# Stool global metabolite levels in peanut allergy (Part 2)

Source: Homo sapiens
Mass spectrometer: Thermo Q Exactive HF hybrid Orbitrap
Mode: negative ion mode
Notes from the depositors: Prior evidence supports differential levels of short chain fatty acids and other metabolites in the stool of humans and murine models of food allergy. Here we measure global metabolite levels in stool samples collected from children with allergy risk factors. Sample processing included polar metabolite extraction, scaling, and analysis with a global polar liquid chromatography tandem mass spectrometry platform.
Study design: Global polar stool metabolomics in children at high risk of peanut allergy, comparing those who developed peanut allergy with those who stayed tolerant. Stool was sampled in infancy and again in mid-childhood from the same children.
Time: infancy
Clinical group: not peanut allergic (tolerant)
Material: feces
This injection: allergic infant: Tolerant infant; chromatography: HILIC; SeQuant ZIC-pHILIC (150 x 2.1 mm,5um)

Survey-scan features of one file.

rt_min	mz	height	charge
19.53	74.990	5.9e4	-
19.55	157.123	1.8e5	-
19.55	96.976	4.4e4	-
19.55	94.997	3.5e4	-
19.55	98.024	3.4e4	-
19.59	89.008	5.3e4	-
19.61	115.039	3.6e4	-
19.70	94.963	4.0e4	-
19.72	94.992	8.4e4	-
19.72	96.976	4.5e4	-
19.72	116.928	4.2e4	-
19.76	101.023	4.1e4	-
19.79	91.039	9.1e4	-
19.79	89.038	5.3e4	-
19.79	128.035	3.5e4	-
19.79	94.996	3.4e4	-
19.79	344.877	2.8e4	-
19.85	116.928	3.5e4	-
19.87	130.087	1.2e5	-
19.90	105.935	5.2e4	-
19.92	116.928	3.6e4	-
19.92	115.039	3.1e4	-
19.94	140.965	6.8e4	-
19.94	89.039	5.6e4	-
19.94	89.008	5.0e4	-
20.03	153.066	3.3e4	-
20.05	96.959	4.4e4	-
20.05	116.928	3.6e4	-
20.07	94.992	9.7e4	-
20.07	128.035	3.4e4	-
20.07	91.005	3.0e4	-
20.11	153.066	3.4e4	-
20.16	89.038	5.8e4	-
20.16	96.976	3.9e4	-
20.16	94.996	3.5e4	-
20.16	115.039	3.4e4	-
20.16	91.036	2.9e4	-
20.22	101.023	3.9e4	-
20.24	129.055	4.6e4	-
20.24	96.976	3.4e4	-
20.24	102.055	2.8e4	-
20.26	94.963	3.8e4	-
20.26	128.035	3.0e4	-
20.26	91.005	2.9e4	-
20.33	89.008	5.4e4	-
20.33	101.023	4.5e4	-
20.33	128.035	3.4e4	-
20.35	96.976	3.8e4	-
20.37	115.039	3.5e4	-
20.39	195.086	7.4e4	-
20.39	171.138	5.7e4	-
20.39	151.039	3.1e4	-
20.39	129.091	3.1e4	-
20.41	101.980	2.8e4	-
20.43	143.071	4.2e4	-
20.43	93.018	4.1e4	-
20.43	131.082	3.5e4	-
20.43	116.928	3.4e4	-
20.45	98.024	4.0e4	-
20.56	91.039	1.0e5	-
20.56	116.928	3.9e4	-
20.58	115.039	3.0e4	-
20.60	93.018	3.5e4	-
20.62	89.039	5.6e4	-
20.67	94.996	3.6e4	-
20.71	116.928	5.1e4	-
20.71	92.033	2.9e4	-
20.71	115.039	2.8e4	-
20.73	140.965	7.1e4	-
20.75	122.967	1.7e5	-
20.75	96.959	4.1e4	-
20.75	96.976	3.8e4	-
20.78	93.018	3.3e4	-
20.80	89.008	5.5e4	-
20.80	129.055	5.3e4	-
20.80	94.963	3.9e4	-
20.82	101.023	3.7e4	-
20.84	91.039	8.5e4	-
20.84	89.039	5.0e4	-
20.86	116.928	4.0e4	-
20.88	130.087	1.1e5	-
20.95	308.883	2.9e4	-
20.97	122.967	1.9e5	-
20.97	115.039	2.8e4	-
21.01	96.976	3.5e4	-
21.01	128.035	3.4e4	-
21.03	121.029	1.7e5	1
21.06	94.992	1.4e5	-
21.08	89.038	5.7e4	-
21.14	89.039	5.8e4	-
21.19	89.008	5.4e4	-
21.19	115.039	3.2e4	-
21.21	93.018	3.9e4	-
21.21	98.024	3.0e4	-
21.23	288.886	6.3e4	-
21.26	246.930	6.4e4	-
21.26	89.008	5.2e4	-
21.26	89.038	4.3e4	-
21.26	96.976	3.5e4	-
21.28	94.963	3.7e4	-
21.28	91.006	2.9e4	-
21.30	115.039	3.1e4	-
21.37	101.023	4.2e4	-
21.37	94.997	3.2e4	-
21.37	116.928	3.1e4	-
21.39	93.018	4.0e4	-
21.41	116.071	1.0e5	-
21.41	89.008	5.9e4	-
21.45	96.976	4.0e4	-
21.45	94.963	3.7e4	-
21.47	115.039	3.5e4	-
21.50	91.039	8.8e4	-
21.52	89.038	5.9e4	-
21.52	105.935	4.3e4	-
21.52	116.928	3.5e4	-
21.54	115.039	3.5e4	-
21.54	114.055	2.9e4	-
21.56	93.018	3.4e4	-
21.58	91.039	8.8e4	-
21.60	91.037	3.2e4	-
21.60	94.963	2.9e4	-
21.63	140.965	7.7e4	-
21.65	129.055	4.7e4	-
21.67	89.008	6.2e4	-
21.67	94.963	3.9e4	-
21.67	91.005	3.0e4	-
21.71	122.967	1.8e5	-
21.76	101.023	4.3e4	-
21.76	96.976	4.0e4	-
21.76	94.997	3.1e4	-
21.78	93.018	3.6e4	-
21.78	128.035	3.3e4	-
21.85	117.018	8.4e4	-
21.85	143.071	4.8e4	-
21.85	98.024	3.0e4	-
21.85	115.039	2.9e4	-
21.87	235.904	3.8e4	-
21.89	89.038	6.2e4	-
21.89	105.935	3.3e4	-
21.91	94.996	3.6e4	-
21.96	105.935	3.5e4	-
21.98	116.928	3.8e4	-
22.09	93.018	3.8e4	-
22.11	94.963	4.0e4	-
22.11	115.039	3.1e4	-
22.11	91.005	3.0e4	-
22.11	128.034	2.8e4	-
22.13	96.959	3.5e4	-
22.15	122.967	1.7e5	-
22.15	91.039	9.1e4	-
22.15	96.976	3.7e4	-
22.17	96.976	4.0e4	-
22.17	300.894	3.5e4	-
22.22	312.902	3.6e4	-
22.28	115.039	3.3e4	-
22.30	87.008	5.1e4	-
22.30	91.005	3.0e4	-
22.33	74.990	6.1e4	-
22.35	130.087	1.1e5	-
22.35	128.035	3.4e4	-
22.35	116.928	2.9e4	-
22.37	122.967	1.8e5	-
22.39	143.071	4.5e4	-
22.44	89.038	5.7e4	-
22.44	91.036	3.1e4	-
22.46	89.008	5.7e4	-
22.46	98.024	3.5e4	-
22.50	93.018	3.7e4	-
22.52	311.891	3.2e4	-
22.52	116.928	2.9e4	-
22.63	101.023	4.3e4	-
22.63	96.976	3.9e4	-
22.65	105.935	4.8e4	-
22.68	95.979	7.5e4	-
22.70	89.008	5.9e4	-
22.72	96.976	3.9e4	-
22.72	93.018	3.9e4	-
22.76	94.996	3.3e4	-
22.76	151.039	3.0e4	-
22.78	91.039	9.9e4	-
22.78	129.091	3.1e4	-
22.80	143.107	1.7e5	-
22.80	116.928	3.0e4	-
22.87	89.008	5.9e4	-
22.87	94.963	3.6e4	-
22.89	227.916	3.0e4	-
22.91	98.024	3.2e4	-
22.94	89.039	6.2e4	-
22.94	115.039	3.4e4	-
22.94	91.037	3.0e4	-
22.94	92.033	2.9e4	-
22.98	101.023	3.8e4	-
22.98	96.976	3.2e4	-
23.00	89.008	6.1e4	-
23.00	91.005	3.1e4	-
23.02	91.039	8.8e4	-
23.02	93.018	3.6e4	-
23.02	116.928	3.0e4	-
23.04	143.071	3.7e4	-
23.07	255.900	4.2e4	-
23.11	105.935	3.9e4	-
23.11	94.996	3.5e4	-
23.13	89.039	5.6e4	-
23.13	262.907	5.6e4	-
23.13	96.976	4.4e4	-
23.13	227.915	3.2e4	2
23.16	88.039	8.8e4	-
23.18	129.091	2.8e4	-
23.20	96.959	3.9e4	-
23.22	94.963	3.7e4	-
23.22	115.039	3.3e4	-
23.24	91.039	9.3e4	-
23.24	98.024	3.4e4	-
23.26	129.055	4.8e4	-
23.26	105.935	3.5e4	-
23.29	89.039	5.4e4	-
23.31	96.976	3.8e4	-
23.31	94.997	3.3e4	-
23.33	116.928	3.7e4	-
23.37	143.107	1.9e5	1
23.42	143.071	4.3e4	-
23.42	128.035	3.2e4	-
23.44	117.018	8.9e4	-
23.44	101.023	4.2e4	-
23.44	129.055	4.1e4	-
23.44	115.039	3.7e4	-
23.46	247.912	4.7e4	-
23.48	96.976	4.0e4	-
23.48	280.898	3.6e4	-
23.48	98.024	3.5e4	-
23.50	89.039	5.9e4	-
23.55	171.138	6.0e4	-
23.57	115.039	3.9e4	-
23.57	105.935	3.8e4	-
23.61	94.997	3.1e4	-
23.63	94.963	3.5e4	-
23.68	96.976	3.5e4	-
23.68	91.005	3.0e4	-
23.70	91.005	2.9e4	-
23.72	96.969	1.5e5	-
23.72	89.008	6.0e4	-
23.77	101.023	4.5e4	-
23.77	93.018	3.6e4	-
23.79	89.038	6.3e4	-
23.79	129.055	4.2e4	-
23.79	115.039	3.5e4	-
23.79	94.996	3.3e4	-
23.90	115.076	1.5e5	-
23.90	105.935	4.4e4	-
24.01	89.039	5.8e4	-
24.01	93.018	3.8e4	-
24.01	96.959	3.7e4	-
24.01	96.976	3.6e4	-
24.01	94.997	3.2e4	-
24.03	89.008	6.0e4	-
24.05	94.963	3.8e4	-
24.11	128.035	2.8e4	-
24.14	91.039	1.0e5	-
24.14	156.908	4.5e4	1
24.14	98.024	3.3e4	-
24.16	101.023	4.1e4	-
24.18	89.039	4.9e4	-
24.18	105.935	4.0e4	-
24.22	74.993	1.7e5	-
24.22	89.008	5.5e4	-
24.22	93.018	4.0e4	-
24.22	94.963	3.3e4	-
24.22	96.976	3.3e4	-
24.25	94.996	3.1e4	-
24.25	91.037	2.8e4	-
24.27	120.971	2.8e4	-
24.34	89.008	6.2e4	-
24.34	128.034	2.9e4	-
24.36	134.960	9.5e4	-
24.38	93.018	3.4e4	-
24.42	122.967	1.6e5	-
24.42	93.000	7.4e4	-
24.42	129.091	3.3e4	-
24.44	116.928	2.9e4	-
24.44	156.908	2.8e4	-
24.53	89.038	6.4e4	-
24.53	101.023	3.9e4	-
24.53	94.996	3.2e4	-
24.53	91.036	3.1e4	-
24.56	255.901	3.9e4	-
24.62	96.976	3.9e4	-
24.62	94.963	3.7e4	-
24.62	280.898	3.2e4	-
24.69	89.008	5.9e4	-
24.73	129.055	5.1e4	-
24.73	115.039	3.9e4	-
24.77	94.963	3.9e4	-
24.82	157.123	1.3e5	-
24.82	129.091	3.2e4	-
24.84	91.039	9.8e4	-
24.84	328.879	6.6e4	-
24.84	151.039	3.0e4	-
24.86	95.979	7.8e4	-
24.86	89.008	6.5e4	-
24.86	128.034	3.4e4	-
24.86	115.039	3.4e4	-
24.88	101.023	3.8e4	-
24.90	333.880	3.2e4	-
24.93	93.018	4.2e4	-
24.95	300.894	4.1e4	-
24.95	115.039	4.1e4	-
24.95	129.091	2.8e4	-
24.97	94.963	3.4e4	-
24.99	128.035	3.4e4	-
25.01	80.011	6.7e4	-
25.01	89.039	6.5e4	-
25.01	120.971	3.4e4	-
25.01	91.037	3.2e4	-
25.06	105.935	4.0e4	-
25.08	89.038	5.6e4	-
25.08	101.002	2.9e4	-
25.08	120.971	2.9e4	-
25.13	96.976	3.6e4	-
25.15	89.008	6.8e4	-
25.15	100.966	4.5e4	-
25.15	94.963	3.5e4	-
25.15	91.005	3.3e4	-
25.17	93.018	5.3e4	-
25.19	89.039	5.8e4	-
25.19	98.024	3.0e4	-
25.21	434.843	3.8e4	-
25.21	165.040	2.9e4	-
25.23	394.851	6.1e4	-
25.23	101.980	4.1e4	-
25.23	151.039	3.0e4	-
25.27	91.039	8.7e4	-
25.27	89.038	6.9e4	-
25.27	128.034	3.5e4	-
25.30	92.021	7.8e4	-
25.32	140.977	4.6e4	-
25.32	92.033	3.5e4	-
25.32	96.959	3.3e4	-
25.34	166.054	9.0e4	-
25.34	101.023	4.0e4	-
25.36	91.039	9.4e4	-
25.36	291.895	9.4e4	-
25.36	303.902	3.9e4	2
25.36	129.091	3.3e4	-
25.38	143.107	1.8e5	-
25.38	129.055	5.8e4	-
25.38	397.859	5.8e4	-
25.38	311.891	5.5e4	-
25.38	364.873	5.3e4	-
25.38	283.906	3.8e4	-
25.40	105.935	4.4e4	-
25.40	336.888	3.9e4	-
25.40	98.024	3.1e4	-
25.42	101.003	4.1e4	-
25.45	93.018	3.9e4	-
25.45	96.976	3.7e4	-
25.45	96.959	3.2e4	-
25.47	100.966	4.6e4	-
25.47	128.034	3.4e4	-
25.49	450.841	3.6e4	-
25.51	115.039	4.3e4	-
25.51	101.023	3.3e4	-
25.51	120.971	3.2e4	-
25.53	89.039	7.0e4	-
25.53	101.003	4.8e4	-
25.53	250.920	3.7e4	-
25.53	91.037	3.3e4	-
25.56	117.018	9.2e4	-
25.56	96.987	3.3e4	-
25.56	94.996	3.2e4	-
25.58	89.038	6.3e4	-
25.58	389.870	3.2e4	-
25.58	92.024	3.0e4	-
25.60	344.877	7.2e4	-
25.60	93.018	4.5e4	-
25.60	101.023	4.1e4	-
25.62	101.060	9.6e4	-
25.64	258.909	2.9e4	-
25.66	89.008	7.0e4	-
25.69	151.039	2.8e4	-
25.71	115.039	3.7e4	-
25.71	94.963	3.5e4	-
25.71	500.815	3.4e4	-
25.71	98.024	3.0e4	-
25.73	157.123	1.8e5	-
25.73	96.976	3.9e4	-
25.73	165.040	3.4e4	-
25.73	91.005	3.3e4	-
25.73	129.091	3.1e4	-
25.75	91.039	1.0e5	-
25.75	356.884	3.9e4	-
25.79	120.972	3.5e4	-
25.79	96.959	3.0e4	-
25.81	89.008	7.0e4	-
25.81	409.866	3.6e4	2
25.83	417.855	4.3e4	-
25.86	238.913	3.7e4	-
25.86	98.966	3.1e4	-
25.86	131.071	2.9e4	-
25.88	115.039	4.6e4	-
25.90	303.903	4.0e4	-
